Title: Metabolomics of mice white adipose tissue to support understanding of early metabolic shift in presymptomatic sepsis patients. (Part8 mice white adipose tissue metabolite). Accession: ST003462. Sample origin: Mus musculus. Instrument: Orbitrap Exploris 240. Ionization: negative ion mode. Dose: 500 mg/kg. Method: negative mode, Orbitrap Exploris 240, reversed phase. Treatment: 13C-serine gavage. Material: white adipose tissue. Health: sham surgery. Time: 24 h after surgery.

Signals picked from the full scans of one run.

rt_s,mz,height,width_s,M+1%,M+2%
61,580.802,5.6e4,3,-,-
61,322.887,4.9e4,4,-,-
61,437.814,4.0e4,4,-,-
61,138.869,3.8e4,4,-,-
61,276.897,3.6e4,4,-,-
61,334.824,3.5e4,4,-,-
61,306.829,3.5e4,2,-,-
61,182.859,3.1e4,4,-,-
61,548.852,3.1e4,3,-,-
61,295.881,3.0e4,4,-,-
61,144.904,2.9e4,3,-,-
61,306.869,2.8e4,3,-,-
61,326.792,2.7e4,3,-,-
61,291.884,2.7e4,4,-,-
61,436.866,2.7e4,3,-,-
61,149.937,2.7e4,4,-,-
62,178.865,6.3e4,4,-,-
63,203.906,4.1e4,5,-,-
63,416.847,3.5e4,2,-,-
64,98.907,1.3e5,6,-,-
64,242.944,7.2e4,4,-,-
64,100.905,4.6e4,6,-,-
65,299.919,5.6e4,3,-,-
65,75.009,3.3e4,32,-,-
65,194.924,3.2e4,4,-,-
68,203.074,1.2e5,4,-,-
69,409.656,1.2e5,3,-,-
69,110.985,1.1e5,3,-,-
69,168.043,8.7e4,3,-,-
71,181.838,1.2e5,7,-,-
71,275.824,1.0e5,5,-,-
71,167.841,8.7e4,7,-,-
71,96.960,8.4e4,11,-,-
71,324.094,4.7e4,3,-,-
71,256.822,4.3e4,5,-,-
72,208.837,1.2e5,7,-,-
72,230.843,9.5e4,3,-,-
72,118.051,8.7e4,3,-,-
72,171.879,6.6e4,3,-,-
72,143.865,1.1e5,4,-,-
72,273.827,9.9e4,4,-,-
72,191.855,7.8e4,3,-,-
72,223.840,6.2e4,11,-,-
72,258.819,4.3e4,5,-,-
72,214.880,3.3e4,5,-,-
72,159.879,2.7e4,7,-,-
73,265.851,1.2e5,10,-,-
73,337.903,5.3e4,3,-,-
73,145.941,5.2e4,23,-,-
73,220.845,3.6e4,12,-,-
73,131.083,3.0e4,5,-,-
74,347.928,1.2e5,3,-,-
74,230.883,1.2e5,2,-,-
74,301.926,1.1e5,3,-,-
74,184.879,1.1e5,4,-,-
74,228.886,1.0e5,3,-,-
74,329.917,1.0e5,3,-,-
74,105.017,1.0e5,3,-,-
74,263.852,9.1e4,4,27,-
74,222.985,9.0e4,3,-,-
74,159.008,8.9e4,2,-,-
74,217.030,8.6e4,2,-,-
74,365.894,8.4e4,2,-,-
74,349.925,7.0e4,3,-,-
74,176.979,6.6e4,4,-,-
74,225.846,6.5e4,4,-,-
74,240.973,6.5e4,3,-,-
74,161.045,6.1e4,4,-,-
74,367.891,5.9e4,3,-,-
74,323.979,5.4e4,5,-,-
74,331.914,5.4e4,3,-,-
74,104.021,5.3e4,3,-,-
74,220.855,5.2e4,4,-,-
74,385.902,4.8e4,2,-,-
74,119.035,4.6e4,3,-,-
74,174.829,4.4e4,19,-,-
74,233.877,4.3e4,3,-,-
74,315.947,4.3e4,5,-,-
74,270.911,4.2e4,3,-,-
74,128.035,4.0e4,5,-,-
74,251.002,4.0e4,3,-,-
74,383.905,3.8e4,3,-,-
74,239.911,3.7e4,3,-,-
74,113.024,3.0e4,3,-,-
74,291.741,1.2e5,3,-,-
74,431.833,8.5e4,3,-,-
74,249.808,7.7e4,5,-,-
74,264.767,6.4e4,3,-,-
74,256.772,6.2e4,3,-,-
74,250.782,4.4e4,3,-,-
74,279.797,4.2e4,3,-,-
74,183.879,3.8e4,4,-,-
74,71.014,3.0e4,4,-,-
74,326.927,2.7e4,3,-,-
74,262.857,2.7e4,5,-,-
75,395.857,1.0e5,3,-,-
75,262.769,8.2e4,4,-,-
75,262.806,6.5e4,5,-,-
75,260.772,5.8e4,3,-,-
75,277.973,4.7e4,5,-,-
75,307.804,4.5e4,4,-,-
75,347.757,3.0e4,3,-,-
75,349.755,2.7e4,2,-,-
75,273.881,2.6e4,2,-,-
76,299.773,1.0e5,3,-,-
76,267.848,6.0e4,22,-,-
76,279.809,3.5e4,4,-,-
76,228.846,9.3e4,8,-,-
76,244.877,6.2e4,3,-,-
76,157.845,3.8e4,3,-,-
76,246.874,3.7e4,3,-,-
76,210.879,3.2e4,8,-,-
77,143.884,9.8e4,12,-,-
77,145.881,7.8e4,12,-,-
77,194.103,2.8e4,3,-,-
78,173.876,4.1e4,8,-,-
78,318.798,2.7e4,16,-,-
78,239.115,5.5e4,3,-,-
78,316.801,4.3e4,13,-,-
78,191.867,3.9e4,7,-,-
79,148.879,5.7e4,7,-,-
80,275.907,1.2e5,4,-,-
80,238.875,6.4e4,8,-,-
80,232.764,5.9e4,5,-,-
80,311.884,5.5e4,4,-,-
80,237.934,4.8e4,3,-,-
80,265.890,4.1e4,5,-,-
80,283.939,3.8e4,3,-,-
80,234.761,3.6e4,5,-,-
80,217.871,3.1e4,7,-,-
80,293.885,3.1e4,5,-,-
80,230.766,2.7e4,5,-,-
81,309.887,7.8e4,3,-,-
81,283.856,4.7e4,8,-,-
82,238.911,9.1e4,2,-,-
82,155.883,5.6e4,3,-,-
82,177.933,5.2e4,3,-,-
82,253.879,4.5e4,2,-,-
82,293.921,4.5e4,3,-,-
82,251.881,4.2e4,2,-,-
83,172.830,9.7e4,17,-,-
83,168.836,9.5e4,18,-,-
83,235.962,7.0e4,4,-,-
83,227.931,6.2e4,3,-,-
83,335.888,5.8e4,3,-,-
83,481.818,5.4e4,3,-,-
83,471.789,3.8e4,3,-,-
83,113.989,3.2e4,6,-,-
83,380.885,2.9e4,3,-,-
83,339.838,1.1e5,5,19,45
83,182.897,9.4e4,17,-,-
83,92.920,9.4e4,4,-,-
83,349.868,9.3e4,5,-,-
83,159.869,8.0e4,27,-,-
83,138.860,6.2e4,12,-,-
83,161.004,6.2e4,3,-,-
83,228.960,5.0e4,7,-,-
83,193.877,4.7e4,8,-,-
83,207.009,4.6e4,3,-,-
83,360.082,4.6e4,3,-,-
83,130.875,4.4e4,5,-,-
83,246.955,4.4e4,3,-,-
83,174.865,4.2e4,5,-,-
83,166.029,3.9e4,3,-,-
83,149.887,3.8e4,13,-,-
83,297.042,3.6e4,3,-,-
83,175.942,3.3e4,7,-,-
83,163.929,3.2e4,7,-,-
83,152.978,3.1e4,8,-,-
83,207.918,3.0e4,7,-,-
84,256.955,1.3e5,10,-,-
84,238.858,8.0e4,7,-,-
84,206.103,7.2e4,3,-,-
84,315.085,6.9e4,3,-,-
84,240.855,6.5e4,5,-,-
84,197.890,6.2e4,13,-,-
84,153.900,6.1e4,8,-,-
84,146.082,6.1e4,3,-,-
84,210.950,5.9e4,6,-,-
84,210.884,4.6e4,10,-,-
84,212.882,3.8e4,7,-,-
84,124.886,3.3e4,4,-,-
84,461.015,3.2e4,3,-,-
84,94.917,3.1e4,5,-,-
84,150.983,2.8e4,27,-,-
85,248.887,5.8e4,5,-,-
85,336.835,2.9e4,27,-,-
85,254.976,2.9e4,3,-,-
86,343.995,7.8e4,26,13,-
86,237.924,3.3e4,3,-,-
86,234.761,3.0e4,8,-,-
86,255.840,2.9e4,3,-,-
86,229.892,2.7e4,3,-,-
87,232.764,4.9e4,8,-,-
87,334.838,7.2e4,27,-,-
87,126.874,3.8e4,40,-,-
89,165.844,1.0e5,10,-,-
89,177.845,4.4e4,9,-,-
89,128.871,2.6e4,25,-,-
92,228.846,8.9e4,30,-,-
92,230.843,6.0e4,6,-,-
92,210.879,5.4e4,6,-,-
92,178.880,5.0e4,16,-,-
92,203.844,4.2e4,10,-,-
92,129.936,1.2e5,6,-,-
92,213.873,1.2e5,39,-,-
92,287.926,1.1e5,3,-,-
92,123.878,1.0e5,41,-,-
92,148.879,8.4e4,39,-,-
92,240.872,6.3e4,7,-,-
92,220.909,6.0e4,20,-,-
92,289.923,5.3e4,4,-,-
92,173.876,3.6e4,24,-,-
92,150.876,3.4e4,24,-,-
93,154.947,1.2e5,32,-,-
93,303.913,1.0e5,26,-,-
93,159.894,9.9e4,3,-,-
93,352.853,9.6e4,27,-,-
93,252.916,9.4e4,7,-,-
93,160.893,8.9e4,6,-,-
93,197.940,8.7e4,29,-,-
93,146.931,8.1e4,3,-,-
93,196.941,7.9e4,29,-,-
93,158.908,7.1e4,3,-,-
93,156.895,6.8e4,3,-,-
93,315.864,6.7e4,33,-,-
93,190.888,6.6e4,3,-,-
93,463.794,5.8e4,36,-,-
93,161.894,5.7e4,3,-,-
93,136.902,5.5e4,6,-,-
93,205.936,5.3e4,6,-,-
93,199.936,5.1e4,25,18,-
93,164.895,4.8e4,6,-,-
93,200.933,4.7e4,27,-,-
93,158.893,4.2e4,4,-,-
93,93.909,4.1e4,3,-,-
93,187.889,4.1e4,3,-,-
93,87.009,4.0e4,10,-,-
93,209.927,3.8e4,5,-,-
93,246.965,3.6e4,38,-,-
93,346.865,3.5e4,46,-,-
93,184.890,3.4e4,4,-,-
93,191.936,3.2e4,3,-,-
93,188.888,3.0e4,4,-,-
93,459.799,2.9e4,3,-,-
93,192.890,2.8e4,3,-,-
93,189.889,2.7e4,3,-,-
93,172.938,2.7e4,3,-,-
94,289.937,1.2e5,3,-,-
94,344.866,1.2e5,27,-,-
94,173.009,8.6e4,3,-,-
94,335.942,7.7e4,3,-,-
94,162.983,7.3e4,46,-,-
94,98.907,6.8e4,11,-,-
94,99.009,6.8e4,3,-,-
94,461.795,6.7e4,37,-,-
94,191.020,4.1e4,3,-,-
94,327.910,3.7e4,3,-,-
94,112.988,3.5e4,6,-,-
94,317.882,1.2e5,4,-,-
94,325.913,1.1e5,3,-,-
94,228.993,5.0e4,3,-,-
94,254.015,4.1e4,3,-,-
94,281.905,3.5e4,3,-,-
94,129.019,3.2e4,3,-,-
96,102.934,7.9e4,56,-,-
98,145.941,5.3e4,16,-,-
99,416.797,3.4e4,46,-,-
99,484.789,3.8e4,36,-,-
100,242.887,6.8e4,30,-,-
100,216.872,3.1e4,9,-,-
103,265.890,7.6e4,31,-,-
103,155.910,5.0e4,40,-,-
103,216.870,4.1e4,26,-,-
104,119.907,3.0e4,10,-,-
106,656.715,7.0e4,35,-,-
106,453.786,6.5e4,41,-,-
106,611.718,4.1e4,32,35,-
107,171.879,5.3e4,40,-,-
107,100.934,1.1e5,10,-,-
107,133.907,9.7e4,8,-,-
107,293.885,9.7e4,36,-,-
107,85.947,4.7e4,12,-,-
107,210.879,4.6e4,15,-,-
107,500.785,3.3e4,34,-,-
107,295.882,3.2e4,19,-,-
107,151.897,2.9e4,14,-,-
108,216.871,4.3e4,21,-,-
109,322.044,2.9e4,3,-,-
110,187.861,7.8e4,15,-,-
110,339.838,4.3e4,25,-,-
110,193.877,3.7e4,12,-,-
110,248.887,3.6e4,12,-,-
110,260.994,2.7e4,3,-,-
110,185.845,4.7e4,16,-,-
110,242.852,2.7e4,50,-,-
112,133.907,8.8e4,3,-,-
112,455.787,3.8e4,35,-,-
113,326.830,9.4e4,18,-,-
113,334.863,2.7e4,32,-,-
114,316.801,3.6e4,9,-,-
114,323.029,2.8e4,3,-,-
114,189.858,5.0e4,16,-,-
114,328.828,3.8e4,47,-,-
114,482.790,3.7e4,32,33,-
114,297.827,3.5e4,41,-,-
115,221.947,5.6e4,22,-,-
115,275.880,5.3e4,32,-,-
115,238.858,4.7e4,11,-,-
117,283.856,6.7e4,10,-,-
117,211.918,3.2e4,24,-,-
118,247.885,2.7e4,20,-,-
119,145.881,6.1e4,31,-,-
123,173.926,1.3e5,4,-,-
123,119.908,1.0e5,5,-,-
123,85.947,7.3e4,4,-,-
123,163.897,4.4e4,6,-,-
123,216.872,3.6e4,8,-,-
123,101.934,3.6e4,4,-,-
123,134.895,3.3e4,5,-,-
125,227.937,3.2e4,4,-,-
126,233.947,1.1e5,5,-,-
126,187.042,7.6e4,3,-,-
126,178.920,7.3e4,3,-,-
126,262.909,6.8e4,5,-,-
126,334.880,6.4e4,5,-,-
126,369.848,5.9e4,5,-,-
126,346.880,5.6e4,3,-,-
126,188.949,5.1e4,4,-,-
126,259.910,5.0e4,5,-,-
126,179.928,4.9e4,5,-,-
126,169.899,4.8e4,5,-,-
126,422.896,4.6e4,4,-,-
126,225.914,4.3e4,5,-,-
126,260.909,4.2e4,5,-,-
126,256.911,3.9e4,4,-,-
126,171.896,3.6e4,4,-,-
126,189.957,3.5e4,4,-,-
126,377.898,3.4e4,3,-,-
126,412.867,3.3e4,4,-,-
126,144.959,3.2e4,3,-,-
126,264.912,3.0e4,4,-,-
126,537.809,2.9e4,5,-,-
126,261.910,2.9e4,4,-,-
126,229.952,2.7e4,4,-,-
127,379.877,7.8e4,5,17,34
128,350.875,3.2e4,5,-,-
128,144.923,1.3e5,3,-,-
128,119.908,6.9e4,4,-,-
128,99.926,6.5e4,3,-,-
128,101.934,4.2e4,4,-,-
133,102.934,7.4e4,10,-,-
134,133.907,8.6e4,9,-,-
134,119.908,5.3e4,3,-,-
137,463.794,5.5e4,112,-,-
138,195.907,3.5e4,44,-,-
142,163.897,3.8e4,8,-,-
142,267.887,3.2e4,65,-,-
143,173.926,1.0e5,6,-,-
143,119.908,7.8e4,4,-,-
143,242.887,6.8e4,112,-,-
143,85.947,6.5e4,8,-,-
143,203.844,4.5e4,32,-,-
143,101.934,2.9e4,7,-,-
143,130.936,2.8e4,8,-,-
143,217.871,2.7e4,13,-,-
143,293.885,9.2e4,109,-,-
143,191.867,3.4e4,66,-,-
143,232.859,3.1e4,42,-,-
149,153.900,4.2e4,7,-,-
149,306.077,9.9e4,4,-,-
150,189.858,3.9e4,8,-,-
151,111.020,3.9e4,6,-,-
152,461.795,4.0e4,112,-,-
153,240.872,4.8e4,94,-,-
154,133.907,1.1e5,22,-,-
154,123.878,1.0e5,110,-,-
154,165.844,7.9e4,98,-,-
154,145.881,6.5e4,112,-,-
154,102.933,6.3e4,5,-,-
154,85.947,6.0e4,11,-,-
154,119.907,5.1e4,4,-,-
154,230.843,5.0e4,64,-,-
154,285.853,4.8e4,31,-,-
154,115.921,2.8e4,4,-,-
155,177.845,3.9e4,49,-,-
156,102.934,6.9e4,6,-,-
158,128.035,5.4e4,6,-,-
158,171.879,4.6e4,112,-,-
158,216.870,3.9e4,47,-,-
158,143.884,9.6e4,112,-,-
158,228.846,7.2e4,57,-,-
158,126.874,3.9e4,74,-,-
158,262.929,3.8e4,5,-,-
158,252.900,3.7e4,5,-,-
158,254.897,2.9e4,4,-,-
159,265.890,8.3e4,112,-,-
159,157.863,5.4e4,112,-,-
161,119.908,6.4e4,7,-,-
161,101.934,2.8e4,20,-,-
